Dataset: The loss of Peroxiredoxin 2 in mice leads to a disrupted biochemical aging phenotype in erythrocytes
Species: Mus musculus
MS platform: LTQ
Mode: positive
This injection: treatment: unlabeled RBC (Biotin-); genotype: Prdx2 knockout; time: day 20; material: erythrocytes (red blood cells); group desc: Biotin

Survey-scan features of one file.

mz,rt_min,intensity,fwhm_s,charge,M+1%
864.4,6.20,1.1e4,6,-,-
505.4,6.21,4.1e4,2,-,-
484.3,6.21,3.8e4,6,-,-
544.1,6.21,3.3e4,5,1,45
798.4,6.21,2.7e4,4,-,-
385.3,6.21,2.6e4,8,-,-
251.1,6.21,2.5e4,26,-,-
892.4,6.21,2.4e4,3,-,-
340.4,6.21,2.2e4,4,-,-
823.5,6.21,1.6e4,4,-,-
496.5,6.21,1.6e4,3,-,-
429.0,6.21,1.6e4,8,-,-
609.2,6.21,1.4e4,4,-,-
676.4,6.21,1.2e4,8,-,-
943.1,6.21,8.9e3,4,-,-
323.4,6.22,4.7e4,15,-,-
212.1,6.22,4.6e4,21,-,-
498.1,6.22,2.6e4,5,-,-
797.3,6.22,2.5e4,3,-,-
681.3,6.22,2.3e4,3,-,-
714.2,6.22,2.2e4,3,-,-
270.2,6.22,2.1e4,14,-,-
281.1,6.22,2.0e4,20,-,-
267.1,6.22,1.9e4,22,-,-
741.6,6.22,1.8e4,3,-,-
508.5,6.22,1.4e4,8,-,-
643.5,6.22,1.0e4,5,-,-
390.5,6.22,5.8e4,4,-,-
800.8,6.22,3.8e4,3,-,-
671.0,6.22,3.4e4,9,-,-
308.1,6.22,2.9e4,17,-,-
877.3,6.22,2.9e4,11,-,-
510.0,6.22,2.8e4,2,-,-
506.2,6.22,2.6e4,9,-,-
483.3,6.22,2.5e4,2,-,-
836.4,6.22,2.5e4,3,-,-
393.2,6.22,2.5e4,8,-,-
720.5,6.22,2.4e4,3,-,-
403.3,6.22,2.4e4,5,-,-
485.3,6.22,2.0e4,2,-,-
535.6,6.22,1.5e4,3,-,-
734.9,6.22,1.4e4,4,-,-
261.3,6.22,1.3e4,5,-,-
588.2,6.22,1.1e4,4,-,-
362.1,6.23,4.6e4,12,-,-
827.5,6.23,4.2e4,2,-,-
422.2,6.23,3.8e4,6,-,-
280.1,6.23,3.7e4,19,-,-
824.1,6.23,3.5e4,4,-,-
857.7,6.23,2.5e4,4,-,-
796.4,6.23,2.5e4,3,-,-
849.9,6.23,2.4e4,4,-,-
160.3,6.23,2.4e4,8,-,-
833.6,6.23,1.9e4,3,-,-
499.4,6.23,1.8e4,4,-,-
556.2,6.23,1.8e4,2,-,-
456.2,6.23,1.7e4,7,-,-
265.1,6.23,1.6e4,20,-,-
342.0,6.23,1.4e4,7,-,-
492.0,6.23,1.4e4,6,-,-
460.0,6.23,1.2e4,2,-,-
423.1,6.24,5.8e4,4,1,38
503.3,6.24,4.1e4,4,1,47
449.9,6.24,3.7e4,6,-,-
742.2,6.24,3.0e4,3,1,59
848.8,6.24,2.6e4,4,-,-
320.0,6.24,2.5e4,6,-,-
707.9,6.24,2.4e4,5,-,-
747.4,6.24,2.2e4,2,-,-
744.5,6.24,2.0e4,2,-,-
491.3,6.24,1.9e4,4,-,-
341.2,6.24,1.9e4,8,-,-
530.4,6.24,1.8e4,5,-,-
635.5,6.24,1.8e4,3,-,-
652.3,6.24,1.8e4,7,-,-
533.9,6.24,1.7e4,5,-,-
907.5,6.24,1.7e4,5,-,-
948.6,6.24,1.6e4,3,-,-
823.0,6.24,1.5e4,3,-,-
463.9,6.24,1.4e4,4,-,-
915.3,6.24,1.3e4,3,-,-
732.2,6.24,1.3e4,3,-,-
386.8,6.24,1.1e4,3,-,-
650.3,6.25,6.0e4,3,-,-
432.7,6.25,5.4e4,5,-,-
850.5,6.25,4.6e4,4,-,-
831.1,6.25,4.1e4,2,1,73
479.0,6.25,4.0e4,4,-,-
468.0,6.25,3.4e4,6,-,-
531.1,6.25,3.3e4,3,-,-
240.2,6.25,3.2e4,10,-,-
904.2,6.25,3.2e4,4,-,-
542.2,6.25,3.1e4,7,1,25
445.3,6.25,2.8e4,3,-,-
454.3,6.25,2.7e4,4,-,-
780.4,6.25,2.5e4,4,-,-
719.7,6.25,2.5e4,2,-,-
381.2,6.25,2.5e4,2,-,-
337.1,6.25,2.5e4,7,-,-
367.3,6.25,2.4e4,5,-,-
315.1,6.25,2.4e4,6,-,-
551.6,6.25,2.3e4,3,-,-
327.4,6.25,2.3e4,2,-,-
532.0,6.25,2.3e4,6,-,-
549.0,6.25,1.7e4,2,-,-
547.3,6.25,1.5e4,5,-,-
955.9,6.25,1.4e4,4,-,-
552.4,6.25,1.4e4,2,-,-
462.2,6.25,1.2e4,4,-,-
608.3,6.25,1.1e4,6,-,-
841.3,6.25,1.0e4,3,-,-
684.3,6.25,9.7e3,3,-,-
705.2,6.25,6.0e4,3,-,-
888.3,6.25,5.7e4,8,1,60
876.0,6.25,3.4e4,4,-,-
432.0,6.25,3.4e4,4,-,-
336.3,6.25,3.0e4,8,-,-
868.6,6.25,2.9e4,2,-,-
415.3,6.25,2.7e4,6,-,-
451.0,6.25,2.6e4,8,-,-
468.4,6.25,2.3e4,5,-,-
672.2,6.25,2.3e4,4,-,-
533.2,6.25,2.2e4,3,-,-
317.1,6.25,2.1e4,4,-,-
865.4,6.25,1.9e4,3,-,-
548.3,6.25,1.9e4,4,-,-
363.1,6.25,1.9e4,11,-,-
496.1,6.25,1.7e4,4,-,-
492.9,6.25,1.4e4,4,-,-
448.2,6.25,1.3e4,4,-,-
910.2,6.25,1.1e4,3,-,-
914.2,6.25,1.1e4,4,-,-
851.7,6.26,6.5e4,5,-,-
824.8,6.26,6.4e4,3,-,-
409.8,6.26,4.1e4,6,-,-
442.4,6.26,3.7e4,3,1,38
322.7,6.26,3.6e4,11,-,-
876.4,6.26,3.6e4,3,-,-
294.2,6.26,3.5e4,5,-,-
303.4,6.26,3.5e4,2,-,-
670.6,6.26,3.4e4,5,-,-
851.0,6.26,3.3e4,2,-,-
318.1,6.26,3.2e4,5,-,-
873.0,6.26,2.8e4,5,-,-
399.3,6.26,2.6e4,20,-,-
406.2,6.26,2.2e4,4,-,-
863.6,6.26,2.2e4,5,-,-
476.2,6.26,1.7e4,3,-,-
885.4,6.26,1.4e4,3,-,-
895.2,6.26,1.3e4,3,-,-
575.6,6.26,1.2e4,3,-,-
546.3,6.26,1.1e4,5,-,-
595.3,6.26,9.7e3,3,-,-
701.1,6.26,9.7e3,2,-,-
537.3,6.26,8.9e3,5,-,-
519.2,6.27,3.9e4,5,-,-
651.3,6.27,3.8e4,2,-,-
314.4,6.27,3.3e4,2,-,-
256.2,6.27,3.0e4,13,-,-
301.1,6.27,2.9e4,8,-,-
872.3,6.27,2.6e4,3,-,-
305.1,6.27,2.4e4,4,-,-
293.1,6.27,2.2e4,11,-,-
447.2,6.27,2.2e4,5,-,-
802.4,6.27,2.1e4,4,-,-
768.3,6.27,2.1e4,9,-,-
719.2,6.27,2.0e4,3,-,-
520.5,6.27,2.0e4,4,-,-
887.2,6.27,1.8e4,2,-,-
509.3,6.27,1.8e4,4,-,-
703.3,6.27,1.7e4,4,-,-
264.2,6.27,1.7e4,7,-,-
790.8,6.27,1.5e4,3,-,-
711.3,6.27,1.4e4,4,-,-
475.2,6.27,1.4e4,4,-,-
911.6,6.27,1.3e4,7,-,-
816.4,6.27,1.2e4,3,-,-
721.5,6.27,1.1e4,3,-,-
614.3,6.27,1.0e4,3,-,-
918.5,6.27,9.6e3,4,-,-
305.9,6.27,4.2e4,4,-,-
835.0,6.27,3.7e4,2,-,-
402.4,6.27,3.5e4,21,-,-
406.5,6.27,3.2e4,6,-,-
335.0,6.27,1.9e4,2,-,-
529.2,6.27,1.9e4,5,-,-
480.1,6.27,1.6e4,4,-,-
275.1,6.27,1.6e4,9,-,-
758.2,6.27,1.2e4,3,-,-
775.7,6.27,1.1e4,5,-,-
386.2,6.27,1.1e4,2,-,-
163.1,6.28,6.5e4,27,-,-
827.8,6.28,5.1e4,3,-,-
220.0,6.28,2.8e4,17,-,-
792.2,6.28,2.7e4,5,1,74
312.0,6.28,2.4e4,5,-,-
660.3,6.28,1.6e4,2,-,-
457.2,6.28,1.4e4,4,-,-
486.3,6.28,1.4e4,7,-,-
904.0,6.28,1.3e4,2,-,-
754.5,6.28,1.2e4,2,1,71
480.6,6.28,9.1e3,3,-,-
805.4,6.29,5.3e4,4,-,-
408.5,6.29,3.1e4,15,-,-
225.1,6.29,3.1e4,20,-,-
834.2,6.29,2.9e4,4,-,-
294.9,6.29,2.8e4,6,-,-
313.0,6.29,2.7e4,19,-,-
873.6,6.29,2.2e4,6,-,-
237.1,6.29,1.8e4,17,-,-
518.3,6.29,1.5e4,4,-,-
538.8,6.29,1.3e4,2,-,-
471.2,6.29,8.4e3,3,-,-
812.2,6.29,4.9e4,2,-,-
318.8,6.29,3.2e4,6,-,-
811.4,6.29,3.2e4,16,-,-
236.1,6.29,2.8e4,5,-,-
299.0,6.29,2.6e4,16,-,-
287.0,6.29,2.4e4,11,-,-
416.2,6.29,1.8e4,17,-,-
875.3,6.29,1.8e4,8,-,-
495.2,6.29,1.7e4,5,-,-
321.8,6.29,1.6e4,4,-,-
249.1,6.29,1.4e4,11,-,-
252.2,6.29,1.4e4,8,-,-
380.8,6.29,9.8e3,6,-,-
171.2,6.30,5.2e4,50,-,-
221.0,6.30,1.9e4,2,-,-
439.6,6.30,1.8e4,5,-,-
334.7,6.30,1.7e4,3,-,-
424.5,6.30,1.4e4,2,-,-
878.1,6.30,1.4e4,5,-,-
372.3,6.30,1.3e4,7,-,-
219.0,6.31,3.8e4,8,-,-
230.1,6.31,3.3e4,9,-,-
338.4,6.31,2.3e4,2,-,-
289.0,6.31,2.3e4,4,-,-
390.4,6.31,1.7e4,3,-,-
606.4,6.31,1.1e4,4,-,-
682.6,6.31,9.7e3,3,-,-
288.1,6.31,2.6e4,19,-,-
227.1,6.31,2.4e4,13,-,-
258.1,6.31,2.4e4,7,-,-
339.3,6.31,2.0e4,2,-,-
577.8,6.31,2.0e4,3,-,-
319.8,6.31,2.0e4,5,-,-
178.0,6.32,5.1e4,42,-,-
215.1,6.32,2.5e4,32,-,-
805.8,6.32,2.5e4,6,-,-
254.1,6.32,2.4e4,9,-,-
311.0,6.32,2.2e4,6,-,-
292.1,6.32,2.1e4,6,-,-
327.7,6.32,1.8e4,4,-,-
242.1,6.32,1.8e4,14,-,-
437.2,6.32,1.3e4,4,-,-
452.4,6.32,9.3e3,5,-,-
245.2,6.33,4.7e4,5,-,-
217.1,6.33,3.8e4,37,-,-
228.1,6.33,2.5e4,9,-,-
259.2,6.33,2.1e4,6,-,-
243.1,6.33,1.9e4,7,-,-
387.7,6.33,1.0e4,4,-,-
247.1,6.33,3.0e4,5,-,-
214.1,6.33,2.4e4,15,-,-
302.0,6.33,2.1e4,3,-,-
158.2,6.33,1.9e4,44,-,-
274.1,6.33,1.7e4,7,-,-
404.4,6.33,1.3e4,2,-,-
279.1,6.34,6.0e4,25,-,-
130.2,6.34,6.0e4,6,-,-
383.4,6.34,3.2e4,23,-,-
368.4,6.34,2.7e4,10,-,-
262.1,6.34,2.5e4,8,-,-
190.1,6.34,2.5e4,10,-,-
226.1,6.34,2.4e4,10,-,-
248.1,6.34,2.1e4,9,-,-
118.1,6.34,2.0e4,29,-,-
314.1,6.34,1.8e4,9,-,-
366.2,6.34,1.5e4,6,-,-
238.1,6.34,1.3e4,6,-,-
358.1,6.34,1.1e4,5,-,-
335.1,6.34,9.6e3,7,-,-
207.1,6.35,3.1e4,5,-,-
286.1,6.35,2.6e4,10,-,-
271.1,6.35,2.5e4,14,-,-
425.3,6.35,2.2e4,1,-,-
261.1,6.35,1.9e4,3,-,-
291.1,6.35,1.8e4,11,-,-
344.1,6.35,1.3e4,8,-,-
386.4,6.35,1.3e4,8,-,-
327.2,6.35,1.1e4,7,-,-
183.1,6.35,4.2e4,40,-,-
409.5,6.35,3.7e4,8,-,-
244.1,6.35,2.8e4,9,-,-
336.1,6.35,2.7e4,10,-,-
231.1,6.35,2.6e4,9,-,-
272.1,6.35,2.5e4,7,-,-
134.2,6.35,2.5e4,22,-,-
296.0,6.35,2.4e4,21,-,-
283.1,6.35,2.0e4,21,-,-
331.0,6.35,2.0e4,7,-,-
241.1,6.35,2.0e4,10,-,-
303.2,6.35,1.8e4,3,-,-
340.4,6.35,1.8e4,8,-,-
263.1,6.35,1.4e4,11,-,-
343.2,6.35,1.2e4,4,-,-
277.0,6.35,1.2e4,7,-,-
306.3,6.35,1.1e4,5,-,-
359.9,6.35,1.0e4,4,-,-
352.2,6.35,8.6e3,8,-,-
184.1,6.36,6.6e4,19,-,-
141.2,6.36,4.1e4,4,-,-
300.1,6.36,2.7e4,21,-,-
146.1,6.36,2.5e4,13,-,-
285.1,6.36,2.3e4,11,-,-
309.9,6.36,1.9e4,7,-,-
142.2,6.36,1.6e4,7,-,-
276.1,6.36,1.5e4,11,-,-
136.2,6.37,6.1e4,22,-,-
295.0,6.37,3.4e4,11,-,-
114.2,6.37,4.3e4,40,-,-
188.0,6.37,3.3e4,18,-,-
250.0,6.37,1.6e4,15,-,-
370.3,6.37,1.5e4,9,-,-
413.2,6.37,1.2e4,5,-,-
374.1,6.37,8.8e3,3,-,-
193.1,6.38,4.2e4,20,-,-
233.2,6.38,2.8e4,13,-,-
468.8,6.38,2.5e4,14,-,-
282.0,6.38,1.4e4,13,-,-
415.3,6.38,1.4e4,4,-,-
444.0,6.38,9.9e3,4,-,-
439.1,6.38,9.6e3,4,-,-
316.1,6.39,2.1e4,14,-,-
526.1,6.39,1.9e4,7,1,50
147.1,6.39,5.6e4,41,-,-
216.1,6.39,2.6e4,17,-,-
309.0,6.39,2.6e4,19,-,-
387.2,6.39,1.7e4,6,-,-
359.0,6.39,1.6e4,2,-,-
294.1,6.40,1.5e4,4,-,-
371.4,6.41,1.2e4,4,-,-
162.1,6.41,3.1e4,26,-,-
170.1,6.42,4.4e4,21,-,-
419.1,6.42,2.1e4,11,-,-
375.3,6.42,1.7e4,14,-,-
496.9,6.42,8.4e3,5,-,-
211.0,6.43,3.2e4,41,-,-
144.2,6.43,1.7e4,36,-,-
128.2,6.43,1.4e4,38,-,-
122.2,6.43,1.1e4,28,-,-
382.0,6.43,9.4e3,3,-,-
411.0,6.43,3.5e4,5,-,-
194.0,6.44,6.7e4,22,-,-
369.3,6.45,3.4e4,15,-,-
410.0,6.45,2.2e4,3,-,-
373.1,6.45,9.9e3,6,-,-
440.2,6.46,1.2e4,2,-,-
430.8,6.46,8.8e3,2,-,-
387.6,6.47,1.1e4,4,-,-
496.7,6.47,1.1e4,15,-,-
209.2,6.47,3.7e4,15,-,-
606.9,6.48,1.5e4,13,-,-
353.3,6.48,9.8e3,3,-,-
259.9,6.50,3.4e4,24,-,-
482.8,6.51,2.7e4,27,-,-
409.7,6.51,1.2e4,4,-,-
308.1,6.55,9.3e3,6,-,-
394.4,6.59,4.3e4,2,-,-
411.0,6.60,1.3e4,5,-,-
411.8,6.61,1.3e4,3,-,-
127.2,6.64,5.4e4,3,-,-
123.1,6.64,4.5e4,37,-,-
145.1,6.64,3.7e4,36,-,-
138.2,6.64,3.4e4,2,-,-
143.2,6.64,3.4e4,36,-,-
116.1,6.64,3.0e4,3,-,-
115.2,6.64,2.9e4,31,-,-
131.1,6.64,2.8e4,38,-,-
104.2,6.64,2.7e4,11,-,-
140.2,6.64,2.6e4,2,-,-
132.1,6.64,2.5e4,14,-,-
117.1,6.64,2.2e4,30,-,-
113.2,6.64,1.7e4,34,-,-
125.2,6.64,1.5e4,32,-,-
120.2,6.64,1.4e4,36,-,-
111.2,6.64,1.0e4,13,-,-
159.1,6.64,2.4e4,34,-,-
156.2,6.64,1.6e4,23,-,-
126.2,6.67,2.1e4,4,-,-
209.2,6.83,2.0e4,11,-,-
106.2,6.85,1.1e4,23,-,-
246.0,6.90,4.5e4,3,1,25
229.1,6.90,4.0e4,7,-,-
295.1,6.93,9.8e3,2,-,-
371.0,6.99,9.4e3,11,-,-
411.3,7.01,8.5e3,9,-,-
329.2,7.04,9.1e3,9,-,-
394.4,7.11,1.4e4,3,-,-
394.4,7.38,1.8e4,6,-,-
